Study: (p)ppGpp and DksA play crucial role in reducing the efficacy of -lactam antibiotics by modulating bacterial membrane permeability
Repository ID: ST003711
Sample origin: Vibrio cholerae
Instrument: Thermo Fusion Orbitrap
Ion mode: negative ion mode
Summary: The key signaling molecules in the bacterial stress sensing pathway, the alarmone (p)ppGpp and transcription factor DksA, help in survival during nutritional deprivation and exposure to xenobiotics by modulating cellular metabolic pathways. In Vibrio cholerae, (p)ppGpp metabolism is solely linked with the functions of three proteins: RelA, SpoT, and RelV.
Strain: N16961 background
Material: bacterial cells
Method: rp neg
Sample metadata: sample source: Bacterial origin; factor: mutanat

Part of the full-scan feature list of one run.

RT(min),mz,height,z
11.90,700.8050,1.1e4,-
11.90,451.8623,1.1e4,-
11.90,207.8368,1.0e4,-
11.90,320.8488,9.7e3,-
11.90,447.8505,9.6e3,-
11.90,432.8572,9.5e3,-
11.90,119.9074,9.2e3,-
11.90,798.4417,8.1e3,-
11.90,222.8860,6.3e3,-
11.90,492.8308,6.2e3,-
11.90,398.8651,5.7e3,-
11.93,138.8691,3.1e4,-
11.93,182.8589,3.0e4,-
11.93,181.9174,2.9e4,-
11.93,638.8346,2.9e4,-
11.93,138.8708,2.6e4,-
11.93,525.8667,2.1e4,-
11.93,218.9824,2.0e4,-
11.93,148.9496,1.9e4,-
11.93,311.8756,1.4e4,-
11.93,296.8824,1.3e4,-
11.93,144.9039,1.3e4,-
11.93,318.8519,1.1e4,-
11.93,146.9009,1.1e4,-
11.93,154.8984,1.1e4,-
11.93,386.8394,1.1e4,-
11.93,136.9322,1.1e4,-
11.93,560.8182,1.0e4,-
11.93,396.8683,1.0e4,-
11.93,172.8679,1.0e4,-
11.93,205.8397,9.7e3,-
11.93,358.8611,9.5e3,-
11.93,328.8897,9.5e3,-
11.93,284.9249,9.1e3,-
11.93,320.8866,8.8e3,-
11.93,655.8248,8.1e3,-
11.93,768.7925,7.6e3,-
11.93,280.9050,7.4e3,-
11.93,388.8363,6.8e3,-
11.93,376.8945,6.3e3,-
